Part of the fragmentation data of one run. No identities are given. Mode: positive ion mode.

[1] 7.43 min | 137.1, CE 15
MAJOR (> 40 %): 51.4; 52.1; 52.2; 53.6; 57.4; 59.1; 60.2; 70.6; 71.9; 80.4; 84.0; 84.3; 85.2; 86.1; 87.3; 97.2; 116.8; 119.4; 119.5; 119.6; 137.1. MODERATE (10–40 %): 50.9; 73.0; 79.9; 80.1; 86.1; 99.0; 103.9.

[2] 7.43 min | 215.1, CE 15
MAJOR (> 40 %): 137.6; 215.1. MODERATE (10–40 %): 108.1; 114.0; 115.0; 116.0; 139.1; 141.5; 144.0; 148.0; 177.0. MINOR (≤ 10 %): 52.2; 79.1; 87.5; 116.9; 117.1; 135.0; 138.0; 144.1; 152.3; 155.1; 164.0; 175.1; 179.2; 196.1; 197.0; 198.1; 215.1.

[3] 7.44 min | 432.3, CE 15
MAJOR (> 40 %): 415.3. MODERATE (10–40 %): 70.1; 87.1; 89.1; 133.1; 144.8; 177.1; 195.1; 195.2; 215.9; 221.2; 239.2; 260.9; 268.9; 285.6; 293.1; 300.2; 326.6; 417.3. MINOR (≤ 10 %): 87.1; 123.3; 127.0; 130.5; 259.9; 300.4; 315.1; 320.6; 416.3.

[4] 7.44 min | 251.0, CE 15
MAJOR (> 40 %): 102.6; 103.0; 106.5; 117.1; 129.0; 136.9; 137.2; 146.1; 172.9; 179.0; 191.1; 192.1; 195.0; 204.4; 234.1; 251.1. MODERATE (10–40 %): 126.9; 130.9; 133.9; 165.0; 191.9; 194.0; 196.1; 211.0; 217.0; 223.5; 237.5; 251.2.

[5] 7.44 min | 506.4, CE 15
MAJOR (> 40 %): 85.1; 87.1; 145.1; 489.3; 489.3. MODERATE (10–40 %): 81.1; 89.1; 101.1; 143.7; 171.1; 268.7; 274.0; 277.2; 286.9; 317.0; 333.2; 340.2; 350.0; 356.1; 360.5; 421.0; 445.3; 446.1; 455.7; 486.1; 490.3; 492.3; 506.4.

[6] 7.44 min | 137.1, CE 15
MAJOR (> 40 %): 74.6; 121.2; 124.0. MODERATE (10–40 %): 81.4; 91.0; 106.6; 137.1.

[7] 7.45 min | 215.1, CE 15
MAJOR (> 40 %): 132.0; 156.0; 215.1. MODERATE (10–40 %): 78.0; 87.0; 94.2; 96.0; 105.0; 109.1; 115.0; 115.0; 118.0; 131.2; 133.0; 135.0; 136.0; 139.4; 144.1; 145.0; 148.0; 156.2; 157.9; 165.5; 169.0; 186.1; 198.6; 210.0; 213.1.

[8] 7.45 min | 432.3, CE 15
MAJOR (> 40 %): 89.1; 133.1; 415.3. MODERATE (10–40 %): 89.1; 140.0; 141.0; 177.1; 177.4; 179.0; 204.4; 209.9; 218.9; 221.2; 226.2; 227.1; 278.9; 324.2; 332.1; 332.2; 347.0; 349.0; 358.2; 371.2; 372.3; 414.2; 416.3; 416.3; 417.3.

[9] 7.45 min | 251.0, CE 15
MAJOR (> 40 %): 111.1; 126.9; 127.1; 128.1; 129.1; 131.0; 153.1; 169.9; 179.1; 193.2; 210.1; 251.2; 251.2. MODERATE (10–40 %): 109.0; 123.1; 133.9; 137.3; 148.9; 153.9; 172.9; 173.8; 175.9; 181.0; 194.1; 211.0; 211.0; 222.1; 223.0.

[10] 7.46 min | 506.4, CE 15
MAJOR (> 40 %): 489.3. MODERATE (10–40 %): 70.1; 89.1; 103.0; 133.1; 180.1; 211.2; 215.0; 242.1; 251.0; 276.1; 283.2; 289.5; 345.7; 384.3; 427.1; 450.9; 470.2; 490.3; 506.4. MINOR (≤ 10 %): 247.9; 313.0; 324.9; 327.2; 332.9; 398.9; 460.3; 506.3.

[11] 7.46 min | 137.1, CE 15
MAJOR (> 40 %): 54.2; 60.5; 60.5; 68.5; 83.0; 85.8; 95.6; 113.8; 116.4; 117.7; 119.6; 120.2; 130.3. MODERATE (10–40 %): 60.0; 64.0; 66.0; 72.1; 78.0; 78.3; 81.9; 86.4; 90.0; 92.1; 92.1; 102.0; 112.0; 127.8; 130.4.

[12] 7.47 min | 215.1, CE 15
MAJOR (> 40 %): 215.1. MODERATE (10–40 %): 114.0; 115.0; 115.0; 118.0; 121.1; 123.0; 125.9; 130.9; 133.0; 134.0; 135.0; 145.0; 146.0; 148.3; 151.0; 155.0; 165.0; 165.5; 198.1. MINOR (≤ 10 %): 95.2; 103.1; 133.9; 156.1; 157.0; 158.1; 165.0; 194.7.

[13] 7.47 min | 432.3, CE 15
MAJOR (> 40 %): 89.1; 133.1; 177.1; 195.0; 415.3. MODERATE (10–40 %): 52.1; 61.1; 104.0; 109.6; 175.0; 213.1; 217.0; 219.0; 251.0; 305.0; 309.2; 313.1; 327.2; 335.0; 375.7; 381.1; 382.2; 383.3; 384.9; 398.2; 410.8; 416.3; 432.3.

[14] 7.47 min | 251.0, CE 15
MAJOR (> 40 %): 63.0; 119.0; 123.0; 154.2; 173.0; 195.0. MODERATE (10–40 %): 66.0; 69.1; 69.4; 129.0; 149.1; 157.1; 168.0; 169.0; 172.9; 176.9; 179.1; 189.1; 192.1; 193.3; 195.0; 207.0; 210.1; 235.1; 235.1; 235.2; 249.2; 251.2.

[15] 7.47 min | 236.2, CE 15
MAJOR (> 40 %): 195.0. MODERATE (10–40 %): 87.1; 89.0; 103.1; 104.1; 114.0; 125.0; 131.1; 136.1; 137.1; 138.0; 146.0; 152.2; 166.0; 166.0; 175.0; 175.1; 177.0; 189.1; 195.0; 218.2; 236.2. MINOR (≤ 10 %): 88.1; 152.0; 163.1; 191.2; 198.1; 220.2.

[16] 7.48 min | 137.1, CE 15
MAJOR (> 40 %): 125.0; 126.5. MODERATE (10–40 %): 81.8; 86.4; 94.1; 97.0; 115.0; 122.1; 122.3; 127.0. MINOR (≤ 10 %): 121.6.

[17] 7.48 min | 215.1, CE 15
MAJOR (> 40 %): 115.0; 135.0; 215.1. MODERATE (10–40 %): 77.0; 79.1; 106.0; 111.1; 118.1; 128.9; 130.9; 136.0; 138.0; 144.0; 144.1; 148.3; 149.0; 157.1; 158.1; 207.6. MINOR (≤ 10 %): 106.0; 117.1; 123.0; 124.0; 135.5; 146.3; 150.0; 197.0; 201.1.

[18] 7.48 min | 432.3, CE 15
MAJOR (> 40 %): 89.1; 133.1; 175.1; 177.1; 207.0; 327.2; 415.3. MODERATE (10–40 %): 133.1; 152.1; 153.0; 158.1; 177.1; 193.0; 194.0; 197.0; 217.1; 239.0; 253.9; 261.8; 264.4; 309.2; 371.3; 376.0; 416.3; 417.1; 430.5; 432.2; 432.3.

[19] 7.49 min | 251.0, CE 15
MAJOR (> 40 %): 69.1; 88.8; 102.1; 116.1; 121.1; 126.9; 129.0; 130.0; 133.9; 135.0; 159.1; 173.0; 179.0; 184.1; 189.1; 193.0; 194.1; 195.0; 207.1; 218.2; 219.1; 235.2; 249.2; 251.1. MODERATE (10–40 %): 119.1; 134.1; 151.9; 168.4.

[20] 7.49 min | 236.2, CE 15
MAJOR (> 40 %): 89.0; 137.1; 179.0; 221.0. MODERATE (10–40 %): 93.0; 95.1; 104.1; 108.0; 113.0; 115.0; 115.1; 121.0; 121.1; 131.1; 131.3; 136.5; 150.1; 150.9; 150.9; 153.5; 165.0; 171.8; 174.0; 174.9; 178.5; 195.0; 195.1; 199.0.

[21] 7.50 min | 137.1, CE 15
MAJOR (> 40 %): 50.2; 53.3; 56.7; 58.8; 61.2; 63.5; 72.0; 76.0; 76.8; 77.9; 78.2; 85.9; 89.3; 90.8; 91.1; 95.1; 102.1; 105.8; 110.0; 111.9; 119.4; 123.7; 130.4; 131.8; 134.5. MODERATE (10–40 %): 73.0; 126.1; 129.1.

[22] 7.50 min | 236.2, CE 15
MAJOR (> 40 %): 115.1; 155.9; 195.0; 195.0; 198.6. MODERATE (10–40 %): 87.1; 88.1; 105.0; 107.1; 110.0; 115.0; 137.1; 143.1; 147.0; 150.0; 154.5; 159.1; 165.0; 170.9; 171.0; 179.0; 186.3; 194.1; 202.5; 205.1; 215.2; 227.6; 236.2.

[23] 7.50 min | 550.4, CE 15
MAJOR (> 40 %): 89.1; 133.1; 381.5; 533.4. MODERATE (10–40 %): 99.1; 101.1; 177.1; 209.9; 215.1; 230.0; 251.2; 264.9; 292.2; 327.0; 433.7; 475.6; 475.8; 534.4; 542.8; 546.3; 550.4. MINOR (≤ 10 %): 179.1; 211.2; 424.0; 441.3; 465.9; 511.6; 547.1.

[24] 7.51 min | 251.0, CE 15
MAJOR (> 40 %): 97.1; 112.9; 119.0; 121.0; 123.1; 124.0; 126.9; 127.1; 130.9; 147.0; 164.1; 166.1; 172.9; 195.0; 195.1; 196.4; 198.0; 210.1; 217.9; 220.0; 229.7; 235.1; 251.2. MODERATE (10–40 %): 114.9; 149.0; 160.0; 197.0; 211.1.

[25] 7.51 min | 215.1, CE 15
MAJOR (> 40 %): 62.7; 85.6; 114.0; 120.3; 128.7; 132.9; 133.0; 135.0; 139.0; 145.0; 152.9; 165.0; 215.1. MODERATE (10–40 %): 57.0; 99.0; 113.4; 114.2; 114.9; 115.0; 116.0; 116.9; 119.1; 130.9; 135.5; 148.0; 149.0; 186.1; 215.1.

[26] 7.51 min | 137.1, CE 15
MAJOR (> 40 %): 92.2; 96.1; 99.0; 107.1; 115.0; 117.0. MODERATE (10–40 %): 57.8; 72.8; 116.5; 120.7.

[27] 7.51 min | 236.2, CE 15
MAJOR (> 40 %): 59.0; 77.0; 137.1; 195.0; 217.1. MODERATE (10–40 %): 75.0; 87.1; 104.1; 106.1; 109.1; 115.0; 115.0; 118.8; 120.1; 123.1; 144.9; 149.1; 161.1; 163.5; 170.1; 171.0; 171.1; 174.5; 175.0; 177.0; 183.0; 211.6; 213.1.

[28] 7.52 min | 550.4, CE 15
MAJOR (> 40 %): 533.4. MODERATE (10–40 %): 89.1; 133.1; 201.1; 270.2; 445.3; 533.4; 534.4; 534.4; 535.4. MINOR (≤ 10 %): 69.1; 87.1; 110.1; 145.1; 177.1; 191.1; 232.1; 350.3; 357.1; 362.2; 445.4; 466.5; 490.1; 491.4; 509.0; 526.3; 534.4; 550.4.

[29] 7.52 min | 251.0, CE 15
MAJOR (> 40 %): 80.1; 88.0; 122.1; 129.0; 134.1; 135.0; 143.1; 156.9; 165.0; 168.9; 190.1; 195.0; 195.0; 195.0; 205.0; 209.0; 214.0; 215.0; 251.1; 251.2. MODERATE (10–40 %): 93.1; 130.9; 159.1; 173.0; 194.1; 208.0; 233.2; 237.1.

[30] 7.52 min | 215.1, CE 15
MAJOR (> 40 %): 72.4; 114.0; 115.0; 133.1; 136.0; 148.1; 149.0; 179.0. MODERATE (10–40 %): 87.5; 96.1; 111.0; 115.1; 117.0; 121.1; 134.1; 135.0; 147.7; 159.1; 159.1; 176.9; 177.0; 178.0; 182.1; 189.0; 196.0; 196.1; 198.1; 215.1.

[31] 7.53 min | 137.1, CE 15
MAJOR (> 40 %): 52.4; 53.6; 55.2; 57.5; 62.3; 66.4; 66.8; 73.0; 90.7; 92.8; 105.7; 106.7; 107.6; 112.5; 120.6; 129.0; 132.8. MODERATE (10–40 %): 58.9; 76.1; 94.1; 96.0; 97.9; 121.9; 122.9; 124.0; 124.1; 133.1; 137.1.

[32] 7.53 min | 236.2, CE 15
MAJOR (> 40 %): 87.1; 90.2; 115.1; 137.1; 195.0; 199.8. MODERATE (10–40 %): 63.0; 75.0; 107.0; 118.1; 121.1; 124.0; 125.0; 128.0; 132.0; 136.1; 147.0; 151.0; 155.1; 161.0; 177.1; 194.1; 195.0; 197.0; 198.0; 209.8; 219.1; 236.2.

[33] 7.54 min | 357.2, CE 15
MAJOR (> 40 %): 137.0; 150.1; 175.0; 179.0; 195.0; 202.0; 262.1; 266.0; 287.1. MODERATE (10–40 %): 80.6; 95.7; 130.9; 137.1; 165.0; 174.9; 179.1; 181.0; 195.1; 197.0; 200.9; 206.0; 234.8; 258.9; 260.9; 262.8; 319.1; 340.9; 357.2.

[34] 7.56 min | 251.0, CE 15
MAJOR (> 40 %): 83.0; 123.1; 126.0; 129.0; 144.0; 147.1; 152.1; 165.0; 187.1; 191.9; 193.0; 195.0; 197.0; 222.1; 223.6; 237.1; 251.2. MODERATE (10–40 %): 107.8; 127.7; 130.9; 144.9; 149.0; 161.0; 171.0; 196.0; 196.0; 211.1; 212.1.

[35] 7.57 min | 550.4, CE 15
MAJOR (> 40 %): 89.1; 91.7; 533.4; 533.4. MODERATE (10–40 %): 133.0; 154.1; 169.1; 189.1; 202.1; 233.2; 242.1; 293.2; 295.1; 296.2; 313.4; 340.1; 354.0; 376.1; 419.0; 439.3; 473.1; 492.9; 512.7; 517.1; 521.4; 534.2; 541.8; 550.3.

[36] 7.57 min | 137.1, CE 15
MAJOR (> 40 %): 97.0.

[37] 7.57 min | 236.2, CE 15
MAJOR (> 40 %): 114.0; 144.9; 164.0. MODERATE (10–40 %): 70.0; 89.0; 93.1; 113.0; 113.1; 115.1; 116.1; 133.1; 137.1; 138.1; 147.0; 148.9; 151.1; 152.9; 159.0; 177.1; 180.1; 194.1; 195.0; 195.1; 197.0; 219.4; 225.1; 233.9; 236.4.

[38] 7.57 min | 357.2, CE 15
MAJOR (> 40 %): 179.0; 293.1. MODERATE (10–40 %): 91.4; 126.9; 136.1; 137.0; 148.1; 173.0; 177.0; 187.1; 191.0; 195.1; 197.0; 199.0; 199.1; 200.0; 207.1; 210.1; 214.9; 221.5; 229.1; 235.0; 270.2; 273.1; 275.0; 288.0; 295.0; 313.0.

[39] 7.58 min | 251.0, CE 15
MAJOR (> 40 %): 81.9; 115.0; 120.0; 175.1; 195.0; 195.0; 251.2; 251.3. MODERATE (10–40 %): 111.1; 132.5; 134.1; 137.0; 153.1; 165.0; 166.9; 185.1; 191.0; 194.5; 196.0; 196.1; 211.0; 213.0; 214.0; 233.1; 236.1; 236.2; 249.2; 251.2.

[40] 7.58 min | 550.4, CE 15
MAJOR (> 40 %): 331.2; 448.5; 533.4. MODERATE (10–40 %): 89.0; 134.1; 171.1; 189.1; 199.9; 265.1; 266.1; 266.9; 274.8; 280.0; 286.9; 292.0; 293.1; 301.2; 317.1; 367.2; 372.9; 396.0; 445.3; 452.8; 479.7; 533.3; 534.4; 535.4; 545.2.

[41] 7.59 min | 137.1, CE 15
MAJOR (> 40 %): 55.7; 65.3; 67.6; 72.0; 74.1; 74.2; 74.7; 76.2; 80.4; 81.2; 82.6; 86.6; 89.4; 99.7; 104.7; 109.1; 110.5; 112.3. MODERATE (10–40 %): 64.9; 70.0; 71.1; 97.9; 99.0; 105.1; 109.9; 112.9; 118.0; 121.1.

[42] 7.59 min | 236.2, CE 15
MAJOR (> 40 %): 89.0; 195.0; 195.0; 196.0. MODERATE (10–40 %): 59.0; 76.1; 87.1; 88.1; 117.0; 117.1; 129.1; 132.0; 143.1; 144.1; 145.0; 148.3; 151.1; 162.1; 164.0; 174.1; 194.1; 197.0; 207.1; 209.3; 211.1; 213.1; 230.1; 236.2.

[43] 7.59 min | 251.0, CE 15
MAJOR (> 40 %): 72.0; 167.1; 173.0; 195.0; 196.3; 209.1; 233.1; 233.2. MODERATE (10–40 %): 79.1; 91.1; 95.1; 137.0; 161.9; 165.1; 171.4; 173.1; 176.1; 177.0; 179.0; 183.0; 189.1; 193.0; 194.0; 194.1; 195.0; 196.1; 212.0; 225.2.

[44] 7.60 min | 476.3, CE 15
MAJOR (> 40 %): 89.1; 459.3. MODERATE (10–40 %): 92.9; 101.8; 133.1; 140.9; 144.1; 159.4; 201.1; 208.0; 239.1; 244.9; 247.9; 256.6; 296.1; 304.7; 309.9; 333.0; 351.8; 391.1; 402.9; 415.3; 418.1; 433.3; 436.2; 445.0; 459.3; 460.1.

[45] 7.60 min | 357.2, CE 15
MAJOR (> 40 %): 120.0; 159.2; 166.9; 179.0; 197.0; 239.9; 293.1; 343.3. MODERATE (10–40 %): 108.1; 121.0; 124.0; 148.1; 164.9; 174.1; 175.0; 176.9; 196.9; 199.0; 229.1; 249.1; 249.9; 251.1; 256.1; 267.0; 275.1; 277.0; 279.0; 295.0.

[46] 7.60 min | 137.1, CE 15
MAJOR (> 40 %): 67.2; 80.1; 82.9; 91.1; 115.0; 120.7; 125.0. MODERATE (10–40 %): 81.1; 106.5; 137.1.

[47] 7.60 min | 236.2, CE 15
MAJOR (> 40 %): 114.0; 195.0. MODERATE (10–40 %): 77.2; 83.0; 87.0; 87.1; 89.0; 90.0; 103.1; 114.5; 115.0; 115.1; 115.1; 119.0; 135.1; 137.1; 144.5; 148.0; 151.1; 151.1; 156.0; 156.1; 171.0; 175.1; 179.0; 179.0; 179.1; 199.1.

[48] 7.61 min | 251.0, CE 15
MAJOR (> 40 %): 85.0; 89.5; 96.5; 126.9; 129.0; 130.9; 149.9; 173.9; 179.0; 180.7; 191.0; 193.0; 195.0; 198.1; 204.1; 204.5; 208.9; 209.1; 215.0; 234.0; 251.1; 251.2; 251.2. MODERATE (10–40 %): 124.1; 126.6; 149.1; 150.1; 251.0.

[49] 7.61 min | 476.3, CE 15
MAJOR (> 40 %): 167.0; 184.0; 243.0; 267.2; 459.3. MODERATE (10–40 %): 129.0; 205.8; 230.1; 243.0; 256.0; 265.1; 309.0; 311.9; 319.3; 330.9; 337.1; 353.0; 353.2; 363.0; 377.0; 387.2; 390.1; 397.0; 405.0; 442.3; 451.7; 460.3; 476.3.

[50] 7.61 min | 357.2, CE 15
MAJOR (> 40 %): 119.0; 121.0; 133.1; 138.0; 160.6; 179.0; 197.0; 199.0; 199.1; 211.5; 217.0; 217.1; 255.1; 264.1; 265.1; 273.9; 293.1; 295.0; 295.0; 297.0; 299.1; 317.1; 320.1. MODERATE (10–40 %): 159.0; 195.0; 237.1; 260.1; 279.1.

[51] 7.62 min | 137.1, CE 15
MAJOR (> 40 %): 63.4; 69.7; 88.2; 101.7; 126.5. MODERATE (10–40 %): 55.0; 57.8; 58.2; 59.3; 60.0; 64.9; 73.6; 74.1; 75.9; 81.4; 84.0; 85.9; 99.3; 103.7; 107.1; 108.8; 112.9; 117.1; 118.9; 122.1; 126.1; 127.0; 129.5.

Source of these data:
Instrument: Waters SYNAPT G2-S
